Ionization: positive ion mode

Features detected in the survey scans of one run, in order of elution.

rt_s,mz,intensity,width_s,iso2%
969,644.604,4.2e1,5,-
969,565.553,3.8e1,10,-
969,526.534,3.2e1,5,-
969,186.982,2.9e1,8,-
969,541.539,2.0e1,5,-
969,518.460,2.0e1,7,-
969,562.531,5.5e1,15,-
969,624.636,4.4e1,8,-
969,508.485,4.3e1,4,-
969,567.568,4.0e1,6,-
969,658.628,3.1e1,6,-
969,589.558,2.7e1,10,-
969,678.674,2.5e1,7,-
969,165.990,1.6e1,7,-
969,489.328,1.6e1,4,-
970,568.584,5.0e1,7,-
970,243.886,4.9e1,4,-
970,602.565,4.5e1,15,-
970,663.660,2.2e1,5,-
970,245.877,2.0e1,4,-
970,588.548,4.7e1,4,-
970,674.654,4.4e1,5,-
970,401.290,3.4e1,5,-
970,563.536,3.4e1,4,-
970,113.966,2.4e1,11,-
970,670.641,2.2e1,4,-
970,714.664,1.9e1,6,-
971,622.614,4.8e1,5,-
971,648.634,4.6e1,15,-
971,413.284,2.4e1,6,-
971,675.666,2.0e1,6,-
971,597.617,1.9e1,6,-
971,138.975,1.6e1,6,-
971,604.575,5.9e1,11,-
971,671.635,4.3e1,4,-
971,569.577,3.4e1,9,-
971,321.307,2.6e1,2,-
971,217.101,1.8e1,7,-
971,115.967,1.8e1,11,-
972,290.208,8.3e1,4,-
